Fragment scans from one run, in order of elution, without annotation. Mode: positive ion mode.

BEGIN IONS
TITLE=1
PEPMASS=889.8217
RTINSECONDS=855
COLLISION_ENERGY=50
841.4340 100
END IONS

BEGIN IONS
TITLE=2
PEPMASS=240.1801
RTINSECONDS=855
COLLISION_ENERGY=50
53.0581 96
63.0656 82
67.9288 78
71.8899 97
80.9689 99
89.0216 95
94.8936 95
141.8133 88
148.9952 92
152.9950 85
167.9586 90
184.1228 76
220.7950 100
228.7746 92
232.2930 81
END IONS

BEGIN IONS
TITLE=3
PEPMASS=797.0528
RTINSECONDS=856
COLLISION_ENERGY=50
466.2789 23
467.1878 49
524.2487 38
553.3115 43
637.3380 35
654.3586 100
726.3925 25
767.4407 74
768.4371 49
END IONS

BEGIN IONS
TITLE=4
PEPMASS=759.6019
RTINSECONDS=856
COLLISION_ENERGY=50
414.9248 74
456.1768 71
469.7082 77
475.3271 82
476.6900 75
486.2800 79
497.3713 61
510.0955 83
516.2800 75
518.2188 69
520.4446 89
654.3479 94
695.6633 85
746.0521 100
END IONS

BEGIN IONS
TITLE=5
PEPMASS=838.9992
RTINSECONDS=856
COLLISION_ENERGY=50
101.0247 48
110.0714 100
120.0806 50
129.1024 51
546.8803 41
END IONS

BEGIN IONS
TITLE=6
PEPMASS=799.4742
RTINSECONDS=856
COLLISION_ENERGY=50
400.9154 71
422.6345 79
429.4152 87
433.6652 75
445.3204 85
445.4090 70
481.0518 92
499.7213 87
513.1697 77
527.7790 78
560.2147 65
561.1844 71
578.8889 80
587.7176 73
595.6806 92
612.7614 76
626.7609 78
641.0701 90
660.1094 80
666.1798 78
667.7394 92
671.2409 78
685.9376 100
689.7941 86
694.4531 74
END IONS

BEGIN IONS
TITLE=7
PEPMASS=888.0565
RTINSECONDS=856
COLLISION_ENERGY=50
404.3725 88
413.5372 69
451.0409 100
451.7649 81
454.4035 78
455.0047 70
456.3022 70
466.2072 75
467.7522 71
473.5860 93
481.2261 73
504.2892 75
524.7615 79
526.8652 87
530.1411 82
548.0156 81
549.1392 79
669.8679 85
706.3856 98
731.2006 95
819.6208 73
870.8022 89
END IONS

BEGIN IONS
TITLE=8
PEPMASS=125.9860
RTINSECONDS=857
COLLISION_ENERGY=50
58.3052 34
71.6490 34
84.9596 59
108.0443 100
119.5977 36
END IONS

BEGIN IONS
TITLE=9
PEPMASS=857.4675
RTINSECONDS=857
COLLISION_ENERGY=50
790.4717 100
END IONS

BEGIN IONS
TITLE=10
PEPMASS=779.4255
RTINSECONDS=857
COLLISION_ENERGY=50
4157.4370 96
4414.3281 100
END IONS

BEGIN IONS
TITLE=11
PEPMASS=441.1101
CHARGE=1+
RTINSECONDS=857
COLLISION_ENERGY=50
76.0216 100
88.0213 58
94.1225 32
134.0272 49
144.0137 34
179.0482 42
216.1395 32
315.1164 35
END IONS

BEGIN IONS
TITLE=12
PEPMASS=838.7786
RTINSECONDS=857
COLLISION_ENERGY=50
90.9113 35
110.0713 100
110.0847 34
120.0807 39
275.9394 43
291.8637 40
END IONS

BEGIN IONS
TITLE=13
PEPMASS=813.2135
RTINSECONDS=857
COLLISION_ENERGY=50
86.0964 30
100.4990 29
110.0713 100
129.1017 31
161.6193 28
268.5405 26
END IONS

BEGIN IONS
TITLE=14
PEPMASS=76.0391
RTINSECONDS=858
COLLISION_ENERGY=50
69.8321 66
73.0907 59
76.0392 100
END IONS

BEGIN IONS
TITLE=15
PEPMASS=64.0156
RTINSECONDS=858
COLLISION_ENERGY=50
46.0391 100
END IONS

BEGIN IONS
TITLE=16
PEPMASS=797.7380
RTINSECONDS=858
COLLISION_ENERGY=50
797.3837 100
2217.1270 75
END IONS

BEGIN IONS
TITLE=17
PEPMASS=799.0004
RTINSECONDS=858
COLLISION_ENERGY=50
403.8807 100
END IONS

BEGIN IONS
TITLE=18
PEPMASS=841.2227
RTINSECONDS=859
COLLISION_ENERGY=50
405.2343 17
441.1971 18
466.2778 17
467.1928 32
479.2670 21
484.2840 22
524.2482 27
538.2230 18
553.3117 52
554.2835 28
611.3033 18
621.3411 25
637.3241 23
654.3542 78
655.3610 26
656.3738 26
662.3501 20
666.3875 26
708.3534 26
750.4455 24
767.4449 100
768.4529 49
772.4279 29
772.9227 31
806.4354 23
813.4315 24
820.4827 27
821.4604 21
END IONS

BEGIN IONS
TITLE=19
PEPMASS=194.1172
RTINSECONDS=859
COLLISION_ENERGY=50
58.0651 29
92.8754 10
107.0495 15
135.0440 100
194.1171 58
END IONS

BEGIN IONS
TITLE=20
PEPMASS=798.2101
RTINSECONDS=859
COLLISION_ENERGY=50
84.0807 60
86.0965 26
110.0712 100
120.0809 31
129.1025 36
END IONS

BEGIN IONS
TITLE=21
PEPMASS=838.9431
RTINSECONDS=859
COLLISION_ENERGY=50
110.0712 100
309.7657 61
310.9860 53
511.3871 48
END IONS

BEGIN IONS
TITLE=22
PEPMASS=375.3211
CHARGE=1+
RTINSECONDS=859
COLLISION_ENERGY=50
76.6329 60
119.1502 55
198.1723 59
228.4229 100
END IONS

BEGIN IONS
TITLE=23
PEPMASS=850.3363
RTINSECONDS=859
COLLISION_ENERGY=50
811.1531 100
END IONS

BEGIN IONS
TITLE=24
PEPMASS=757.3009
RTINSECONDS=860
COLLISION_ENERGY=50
569.6563 90
656.8677 100
END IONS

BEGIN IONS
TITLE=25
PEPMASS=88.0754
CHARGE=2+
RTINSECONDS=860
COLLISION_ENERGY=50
43.0179 20
70.0653 55
81.4824 10
84.6663 10
88.0757 100
126.0996 11
END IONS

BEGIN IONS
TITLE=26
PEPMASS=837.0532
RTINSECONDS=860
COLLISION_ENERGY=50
93.0530 42
110.0717 100
286.1679 41
355.7848 45
597.9059 48
766.0436 46
END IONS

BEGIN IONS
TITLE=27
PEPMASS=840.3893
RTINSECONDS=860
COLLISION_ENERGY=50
560.6790 80
594.4443 77
654.3574 100
763.3932 97
END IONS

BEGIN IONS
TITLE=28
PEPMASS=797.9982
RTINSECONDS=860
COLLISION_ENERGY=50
663.5042 100
END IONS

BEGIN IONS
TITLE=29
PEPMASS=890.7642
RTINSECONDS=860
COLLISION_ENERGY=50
441.1946 16
476.2635 18
546.2514 18
553.3046 42
554.3047 20
578.3262 19
637.3331 26
649.3431 17
654.3627 67
655.3583 27
656.3680 20
693.3726 18
715.3849 23
734.4073 17
750.4194 18
765.4127 16
767.4429 100
768.4471 38
772.4330 22
773.4196 17
781.4208 17
795.4071 18
804.4280 19
813.4070 20
865.4567 20
866.5103 37
880.4988 22
888.1402 21
END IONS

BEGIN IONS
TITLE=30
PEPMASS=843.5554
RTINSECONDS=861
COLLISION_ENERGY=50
883.7023 76
1060.5569 100
END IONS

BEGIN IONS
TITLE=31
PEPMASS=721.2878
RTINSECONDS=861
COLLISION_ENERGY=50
403.9904 100
406.7578 76
685.8221 81
715.7853 90
END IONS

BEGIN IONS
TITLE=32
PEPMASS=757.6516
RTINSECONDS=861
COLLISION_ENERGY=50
461.0464 92
645.8101 74
654.3625 84
696.7006 82
705.9709 75
757.6586 100
END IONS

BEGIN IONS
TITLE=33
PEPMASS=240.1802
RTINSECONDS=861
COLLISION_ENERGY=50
60.9745 76
92.4923 74
93.9169 82
140.8711 65
228.4252 100
END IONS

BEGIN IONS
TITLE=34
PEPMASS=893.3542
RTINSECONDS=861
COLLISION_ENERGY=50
415.3793 76
553.2977 100
END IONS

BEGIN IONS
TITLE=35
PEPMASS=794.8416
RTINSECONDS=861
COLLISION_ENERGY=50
93.1060 100
224.5940 92
251.0380 84
END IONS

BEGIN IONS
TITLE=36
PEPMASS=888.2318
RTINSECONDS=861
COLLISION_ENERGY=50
104.8717 45
110.0712 100
133.6055 49
313.0974 47
END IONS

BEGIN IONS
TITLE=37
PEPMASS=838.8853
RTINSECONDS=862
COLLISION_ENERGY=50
110.0714 100
120.0807 42
131.9537 37
342.3941 38
633.1893 42
END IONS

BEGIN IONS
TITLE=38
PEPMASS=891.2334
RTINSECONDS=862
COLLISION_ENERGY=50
412.2169 44
521.9327 29
553.3105 47
601.9898 34
637.3211 29
654.3596 100
655.3613 51
737.4160 41
749.4421 47
750.4450 42
767.4489 88
768.4495 56
772.4251 56
866.5170 46
884.4689 38
888.3721 57
888.5980 46
END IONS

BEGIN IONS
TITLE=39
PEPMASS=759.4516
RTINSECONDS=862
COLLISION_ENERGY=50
459.2407 100
466.4819 76
END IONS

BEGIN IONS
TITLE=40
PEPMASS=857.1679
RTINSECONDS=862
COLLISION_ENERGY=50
818.0150 100
END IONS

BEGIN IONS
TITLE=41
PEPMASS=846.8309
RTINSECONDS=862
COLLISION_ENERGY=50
401.1159 74
420.2244 84
475.3503 74
482.8044 83
495.2126 83
500.2531 85
517.4834 76
518.9277 81
522.7507 72
529.6783 100
534.0528 84
547.0475 75
550.0840 81
560.2184 79
593.2999 78
619.1854 84
685.9243 78
717.1282 92
770.7236 96
824.3811 88
END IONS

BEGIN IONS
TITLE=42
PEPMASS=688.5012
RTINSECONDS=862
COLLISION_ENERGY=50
84.0808 51
110.0715 100
120.0808 35
135.1059 29
157.8124 34
200.9328 34
247.1167 37
251.1027 40
385.1494 33
END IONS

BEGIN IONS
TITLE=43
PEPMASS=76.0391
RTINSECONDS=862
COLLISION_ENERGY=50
43.0456 59
46.2082 47
47.7069 53
76.0394 100
END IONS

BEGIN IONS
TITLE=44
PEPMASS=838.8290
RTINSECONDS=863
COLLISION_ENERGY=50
465.6514 100
END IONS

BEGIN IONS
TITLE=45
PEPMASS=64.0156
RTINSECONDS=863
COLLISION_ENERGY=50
47.5812 100
50.3417 75
END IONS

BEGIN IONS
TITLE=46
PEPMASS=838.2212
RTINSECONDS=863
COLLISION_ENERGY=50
87.5890 61
94.3286 61
109.3670 58
110.0713 100
228.4271 99
315.6254 59
320.9157 66
565.4576 62
END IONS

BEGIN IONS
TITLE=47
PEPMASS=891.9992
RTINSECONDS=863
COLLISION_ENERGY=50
1012.2634 79
1182.3497 94
1240.6740 100
END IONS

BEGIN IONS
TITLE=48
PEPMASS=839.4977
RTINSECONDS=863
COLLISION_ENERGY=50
110.0714 100
120.0812 49
129.1022 34
225.0791 36
260.2012 32
END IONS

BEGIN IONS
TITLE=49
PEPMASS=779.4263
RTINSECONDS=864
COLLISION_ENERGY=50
896.6091 69
934.0872 100
1449.7682 71
3844.5066 98
END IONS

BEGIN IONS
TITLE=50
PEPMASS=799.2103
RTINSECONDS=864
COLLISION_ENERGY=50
411.2232 84
688.4294 100
END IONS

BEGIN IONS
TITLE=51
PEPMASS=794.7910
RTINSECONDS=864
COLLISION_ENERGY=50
93.4956 56
110.0714 100
118.2166 60
228.4315 62
344.5917 62
547.9249 50
END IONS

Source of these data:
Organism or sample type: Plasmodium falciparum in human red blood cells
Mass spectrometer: Thermo Orbitrap Exploris 240
Run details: time: 12 h; treatment: vehicle (DMSO); material: red blood cells; strain: PfD7-GFP; health: infected; chromatography: HILIC; Atlantis Premier BEH Z-HILIC (100 x 2.1mm, 1.7um)
Project: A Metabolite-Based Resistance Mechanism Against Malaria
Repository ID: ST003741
